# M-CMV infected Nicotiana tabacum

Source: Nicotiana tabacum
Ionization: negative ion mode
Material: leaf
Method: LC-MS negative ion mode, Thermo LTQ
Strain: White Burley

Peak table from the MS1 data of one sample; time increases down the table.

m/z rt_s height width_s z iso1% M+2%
449.2 189 1.6e3 3 - - -
566.9 189 9.7e2 3 - - -
300.1 190 9.1e2 5 - - -
393.3 190 8.1e2 3 - - -
425.1 190 7.2e2 8 - - -
328.0 190 5.0e3 3 1 36 -
279.9 190 3.0e3 2 - - -
752.2 190 2.4e3 2 1 74 -
327.1 190 2.3e3 3 - - -
756.1 190 1.1e3 3 1 65 -
359.3 190 9.6e2 3 - - -
288.9 190 9.1e2 2 - - -
429.0 190 8.0e2 5 - - -
545.1 190 7.6e2 3 - - -
515.3 190 7.4e2 4 - - -
316.3 190 7.0e2 8 - - -
601.5 190 7.0e2 5 - - -
302.1 190 6.8e2 5 - - -
375.4 190 6.5e2 3 - - -
325.9 191 5.0e3 3 - - -
777.8 191 4.7e3 3 - - -
779.9 191 3.8e3 3 1 60 -
507.1 191 3.7e3 2 1 26 -
511.2 191 3.6e3 3 1 16 -
768.0 191 3.5e3 2 - - -
770.0 191 3.0e3 2 1 31 -
303.8 191 2.9e3 2 - - -
754.2 191 2.7e3 3 1 43 -
305.8 191 2.5e3 3 - - -
289.9 191 2.1e3 2 - - -
278.0 191 2.0e3 2 - - -
998.8 191 1.9e3 2 - - -
521.3 191 1.8e3 2 1 43 -
766.0 191 1.8e3 1 - - -
287.9 191 1.8e3 2 - - -
996.7 191 1.6e3 4 - - -
307.0 191 1.5e3 2 - - -
527.1 191 1.4e3 4 - - -
424.0 191 1.2e3 3 - - -
772.1 191 1.2e3 4 1 30 -
279.3 191 1.1e3 4 - - -
776.0 191 1.1e3 4 1 69 -
774.0 191 8.7e2 2 1 48 -
277.2 191 8.6e2 2 - - -
582.6 191 8.3e2 2 - - -
361.3 191 8.1e2 4 - - -
374.0 191 7.2e2 4 - - -
716.3 191 5.6e3 3 1 38 18
94.1 191 2.7e3 7 - - -
314.0 191 9.1e2 4 - - -
673.6 191 8.8e2 2 - - -
301.1 191 7.8e2 5 - - -
226.1 192 1.6e3 3 - - -
228.2 192 2.1e3 3 - - -
457.1 192 1.8e3 3 - - -
456.4 192 1.3e3 4 - - -
447.9 192 8.9e2 4 - - -
264.3 193 1.1e3 8 - - -
443.2 193 9.7e2 4 - - -
671.3 193 6.5e2 2 - - -
229.0 193 5.1e3 2 1 21 12
405.0 193 1.5e3 2 - - -
451.2 193 1.4e3 3 - - -
196.1 193 7.1e2 5 - - -
321.2 193 6.7e2 2 - - -
684.3 194 2.1e3 3 1 58 -
557.3 194 1.9e3 5 1 41 -
398.8 194 1.7e3 2 - - -
236.2 194 1.6e3 3 - - -
721.4 194 9.2e2 6 - - -
724.4 194 9.1e2 3 - - -
723.2 194 7.7e2 6 - - -
618.1 194 6.9e2 4 - - -
251.1 194 6.9e2 5 - - -
344.5 194 6.7e2 5 - - -
111.3 194 5.1e3 5 - - -
423.3 194 1.1e3 4 - - -
438.5 194 8.2e2 4 - - -
357.3 194 7.7e2 7 - - -
551.4 194 6.7e2 10 1 52 -
598.1 195 4.7e3 3 1 29 -
693.3 195 1.1e3 2 1 50 -
315.0 195 1.0e3 18 - - -
357.7 195 8.5e2 8 - - -
658.1 195 8.3e2 3 - - -
348.6 195 8.1e2 3 - - -
595.1 195 7.7e2 5 - - -
486.4 195 7.7e2 3 - - -
742.3 195 7.2e2 5 - - -
720.5 195 7.1e2 2 - - -
623.3 195 6.7e2 4 - - -
599.1 195 2.1e3 3 - - -
657.3 195 1.8e3 3 1 32 -
571.1 195 1.7e3 6 - - -
573.1 195 1.1e3 6 - - -
296.3 195 8.9e2 4 - - -
346.6 195 7.9e2 2 - - -
615.2 195 7.2e2 7 - - -
523.1 196 1.2e3 3 - - -
731.2 196 4.0e3 2 1 51 -
597.0 196 2.4e3 3 - - -
579.2 196 1.3e3 2 - - -
575.2 196 8.1e2 6 - - -
634.4 196 7.0e2 5 - - -
350.8 196 6.5e2 9 - - -
381.3 197 3.1e3 2 1 30 -
596.4 197 2.0e3 5 - - -
670.2 197 1.8e3 4 1 64 -
373.2 197 1.3e3 5 1 41 -
714.2 197 7.4e2 2 - - -
388.7 197 7.4e2 3 - - -
314.4 197 7.2e2 5 - - -
585.1 197 6.5e2 15 - - -
482.3 197 9.1e2 4 - - -
501.9 197 6.9e2 4 - - -
278.4 197 6.7e2 5 - - -
174.1 198 9.9e2 10 - - -
730.3 198 7.2e2 5 - - -
435.2 198 7.1e2 8 - - -
531.3 198 6.4e2 7 - - -
250.8 198 2.2e3 7 - - -
475.2 198 1.6e3 2 - - -
383.3 198 1.1e3 3 - - -
317.4 198 7.9e2 13 - - -
907.1 198 7.5e2 3 1 71 -
480.3 198 7.4e2 5 - - -
520.5 198 6.9e2 4 - - -
518.9 198 2.0e3 3 1 43 -
563.5 198 9.6e2 3 1 52 -
353.1 198 7.5e2 5 - - -
382.5 199 1.1e3 3 - - -
313.1 199 9.0e2 3 - - -
505.3 199 9.0e2 4 - - -
580.2 199 7.8e2 3 - - -
871.4 199 7.2e2 8 - - -
562.6 199 6.9e2 5 - - -
328.2 199 6.4e2 9 - - -
429.1 199 3.0e3 2 1 33 -
381.2 199 2.3e3 3 - - -
470.2 199 2.2e3 3 1 41 -
805.5 199 1.8e3 2 - - -
267.0 199 1.2e3 7 - - -
279.2 199 1.0e3 5 - - -
837.5 200 2.6e3 2 1 45 -
681.1 200 1.9e3 2 1 38 23
314.8 200 8.0e2 7 - - -
559.3 200 6.7e2 6 - - -
272.9 200 1.1e3 1 - - -
647.3 200 7.4e2 10 - - -
648.5 200 6.5e2 5 - - -
717.3 201 1.1e3 2 1 67 -
687.3 201 7.4e2 12 - - -
802.9 201 7.1e2 4 - - -
603.7 201 7.0e2 4 - - -
319.9 201 6.7e2 2 - - -
312.4 201 6.7e2 7 - - -
358.5 201 6.5e2 7 - - -
415.2 201 2.1e3 2 1 37 -
476.4 201 1.4e3 4 - - -
604.7 201 1.3e3 3 1 42 -
464.9 201 9.8e2 5 - - -
215.0 202 2.0e3 3 - - -
298.7 202 1.1e3 2 - - -
82.1 202 8.0e2 6 - - -
272.3 202 7.9e2 5 - - -
622.9 202 7.4e2 9 - - -
317.0 202 7.3e2 5 - - -
577.6 202 7.0e2 3 - - -
580.4 202 6.7e2 3 - - -
341.1 202 1.2e3 2 - - -
356.6 202 7.4e2 2 - - -
399.1 202 6.8e2 6 - - -
249.1 203 2.7e3 3 - - -
417.3 203 2.3e3 2 1 33 -
385.1 203 1.9e3 3 1 33 -
419.4 203 1.2e3 5 - - -
265.1 203 9.0e2 5 - - -
507.4 203 7.9e2 4 1 47 -
325.5 203 7.0e2 4 - - -
501.0 203 6.7e2 4 - - -
282.6 203 1.7e3 9 - - -
206.2 203 1.3e3 7 - - -
388.9 203 8.3e2 3 - - -
454.2 203 6.9e2 3 - - -
870.7 203 6.7e2 4 - - -
187.1 204 4.8e3 2 - - -
223.0 204 2.1e3 10 - - -
432.2 204 1.5e3 3 - - -
439.2 204 1.4e3 4 - - -
625.1 204 1.3e3 3 1 63 -
285.2 204 8.5e2 4 - - -
488.2 204 6.8e2 6 - - -
606.5 204 6.8e2 5 - - -
391.2 204 6.4e2 10 - - -
685.2 204 3.8e3 2 1 44 -
85.1 204 1.3e3 50 - - -
314.2 204 9.3e2 8 - - -
224.1 204 9.2e2 6 - - -
222.3 205 1.8e3 4 - - -
381.4 205 1.2e3 3 - - -
314.9 205 8.9e2 11 - - -
287.0 205 6.5e2 8 - - -
496.0 205 7.6e2 3 - - -
111.1 206 2.1e3 5 - - -
266.8 206 1.4e3 8 - - -
819.2 206 1.2e3 3 - - -
272.6 206 9.7e2 9 - - -
277.2 206 8.7e2 3 - - -
401.0 206 8.6e2 17 - - -
366.5 206 6.7e2 11 - - -
250.6 206 2.7e3 5 - - -
220.1 206 1.6e3 2 - - -
372.7 206 1.3e3 11 - - -
326.6 206 6.9e2 4 - - -
245.0 207 4.3e3 2 1 19 -
243.0 207 4.3e3 2 - - -
836.6 207 1.2e3 4 - - -
619.1 207 1.0e3 4 - - -
263.3 207 8.8e2 4 - - -
837.3 208 5.2e3 2 1 35 16
532.9 208 9.4e2 3 - - -
421.2 208 9.2e2 5 - - -
539.3 208 6.8e2 7 - - -
632.8 208 6.7e2 4 - - -
343.3 208 3.8e3 4 - - -
221.0 208 2.0e3 2 - - -
453.3 208 1.7e3 2 - - -
477.1 208 1.5e3 2 1 47 -
814.3 208 1.3e3 2 - - -
542.4 208 1.3e3 2 - - -
331.0 208 1.1e3 1 - - -
666.6 208 9.5e2 5 1 58 -
815.7 208 9.2e2 4 - - -
317.4 208 9.1e2 3 - - -
402.2 208 8.5e2 4 - - -
605.1 208 7.8e2 5 - - -
393.2 208 7.3e2 10 - - -
490.8 208 7.1e2 3 - - -
537.5 208 6.7e2 2 - - -
954.1 209 8.4e2 4 - - -
82.0 209 8.0e2 8 - - -
434.6 209 7.8e2 17 - - -
404.2 209 7.3e2 5 - - -
419.4 209 4.6e3 3 1 41 -
417.3 209 1.9e3 2 - - -
208.1 209 1.5e3 21 - - -
500.6 209 8.2e2 4 - - -
293.1 209 7.2e2 20 - - -
328.7 209 7.1e2 3 - - -
589.5 209 7.1e2 6 - - -
486.5 209 7.0e2 15 - - -
142.1 210 5.6e3 2 - - -
571.2 210 8.2e2 6 - - -
466.7 210 7.9e2 3 - - -
749.2 210 7.1e2 3 - - -
355.0 210 3.5e3 2 - - -
578.4 210 2.6e3 2 - - -
560.1 210 1.7e3 1 - - -
577.6 210 1.6e3 5 - - -
561.0 210 1.3e3 4 - - -
381.3 210 9.2e2 3 - - -
464.1 210 8.7e2 5 - - -
624.7 210 6.5e2 5 - - -
517.2 211 2.7e3 2 1 47 -
600.7 211 1.2e3 3 - - -
308.2 211 1.1e3 4 - - -
577.1 211 9.8e2 4 - - -
447.3 211 6.4e2 6 - - -
307.1 211 2.9e3 2 - - -
603.3 211 1.4e3 3 - - -
275.1 211 1.1e3 4 - - -
295.2 211 1.0e3 8 - - -
202.1 211 9.8e2 3 - - -
612.1 211 9.5e2 5 - - -
280.6 211 8.5e2 6 - - -
216.1 211 7.0e2 8 - - -
325.0 211 6.9e2 13 - - -
549.3 212 3.6e3 3 1 35 22
626.3 212 1.4e3 2 1 47 -
685.4 212 1.0e3 2 - - -
390.1 212 6.5e2 3 - - -
111.4 212 5.6e3 6 - - -
647.0 212 3.1e3 2 1 34 -
444.2 212 1.9e3 2 1 34 -
505.4 212 1.5e3 2 1 48 -
794.7 212 9.4e2 2 - - -
235.2 212 8.5e2 10 - - -
392.6 212 6.9e2 8 - - -
442.5 212 6.7e2 4 - - -
154.1 213 2.6e3 3 - - -
669.1 213 9.5e2 2 - - -
321.1 213 9.2e2 2 - - -
218.1 213 7.4e2 11 - - -
585.6 213 7.3e2 2 - - -
715.3 213 6.8e2 9 - - -
328.3 213 6.7e2 6 - - -
343.2 213 2.0e3 3 1 38 -
929.8 213 9.2e2 4 - - -
615.5 213 8.2e2 12 - - -
604.5 213 7.5e2 3 - - -
509.3 213 7.3e2 9 - - -
802.8 213 6.5e2 8 - - -
451.3 214 1.5e3 5 - - -
329.0 214 8.4e2 9 - - -
470.2 214 8.2e2 6 - - -
471.2 214 6.4e2 7 - - -
334.8 214 1.1e3 4 - - -
490.6 214 8.8e2 5 - - -
684.4 214 8.6e2 2 - - -
280.4 214 7.6e2 12 - - -
534.4 214 7.2e2 8 - - -
688.3 214 6.7e2 9 - - -
697.4 214 6.5e2 3 - - -
238.2 214 6.5e2 3 - - -
369.0 215 1.0e3 2 - - -
232.1 215 9.6e2 19 - - -
345.1 215 9.0e2 10 - - -
233.1 215 8.4e2 6 - - -
435.3 215 2.3e3 2 1 40 -
730.9 215 1.1e3 2 - - -
518.4 215 1.0e3 3 - - -
592.2 215 8.2e2 4 - - -
340.3 215 8.0e2 3 - - -
597.3 215 7.5e2 9 - - -
240.2 215 7.4e2 19 - - -
821.5 215 7.1e2 4 - - -
388.3 215 6.8e2 6 - - -
168.0 215 3.2e3 115 - - -
169.1 215 2.9e3 9 - - -
96.2 215 2.8e3 6 - - -
519.1 215 2.5e3 3 - - -
507.4 215 2.0e3 2 - - -
341.2 215 1.4e3 5 - - -
140.0 215 8.9e2 16 - - -
286.1 215 8.9e2 5 - - -
323.1 215 8.8e2 11 - - -
296.2 215 7.5e2 5 - - -
431.4 216 1.8e3 2 - - -
490.3 216 1.3e3 4 - - -
298.2 216 8.5e2 4 - - -
399.5 216 8.0e2 3 - - -
652.2 216 7.4e2 6 - - -
239.1 216 2.4e3 2 - - -
535.3 216 1.3e3 4 - - -
623.2 216 1.0e3 5 - - -
608.6 216 9.9e2 4 - - -
405.1 216 8.7e2 6 - - -
512.4 216 7.2e2 6 - - -
408.8 216 7.2e2 3 - - -
491.5 216 7.1e2 7 - - -
312.4 216 6.6e2 4 - - -
835.4 217 5.1e3 2 1 41 17
264.3 217 1.3e3 10 - - -
639.9 217 7.7e2 3 - - -
602.7 217 7.5e2 5 - - -
206.3 217 1.3e3 11 - - -
983.4 217 1.1e3 6 1 63 -
435.0 217 9.3e2 1 - - -
421.5 217 9.2e2 3 - - -
815.8 217 6.9e2 5 - - -
565.4 218 1.9e3 4 1 39 24
350.4 218 9.6e2 23 - - -
558.8 218 7.5e2 4 - - -
533.2 218 6.4e2 3 - - -
455.3 218 1.3e3 5 1 31 -
851.3 218 1.1e3 6 - - -
478.4 218 1.1e3 3 - - -
331.1 218 1.1e3 3 - - -
511.3 218 7.6e2 6 - - -
454.3 218 6.7e2 4 - - -
228.2 219 4.9e3 2 - - -
250.3 219 2.1e3 10 - - -
371.3 219 1.6e3 5 - - -
565.0 219 9.9e2 8 - - -
425.1 219 8.1e2 11 - - -
393.0 219 7.9e2 5 - - -
513.2 219 7.9e2 4 - - -
642.3 219 7.0e2 4 - - -
475.5 219 6.4e2 6 - - -
542.8 219 5.3e3 2 1 29 -
431.3 219 3.4e3 2 1 29 17
315.2 219 1.2e3 3 - - -
379.2 219 9.6e2 4 - - -
371.5 219 9.4e2 4 - - -
314.2 219 8.0e2 5 - - -
474.4 219 7.2e2 4 - - -
311.4 219 7.0e2 16 - - -
843.4 220 2.8e3 2 1 44 -
282.2 220 8.5e2 18 - - -
326.5 220 7.6e2 8 - - -
236.5 220 2.0e3 12 - - -
895.5 220 1.0e3 4 - - -
646.4 220 7.3e2 5 - - -
291.1 220 6.9e2 9 - - -
106.3 221 3.2e3 25 - - -
258.7 221 1.2e3 30 - - -
328.7 221 6.6e2 3 - - -
698.4 221 1.9e3 4 1 58 -
688.3 221 1.3e3 3 1 49 -
604.1 221 1.2e3 2 - - -
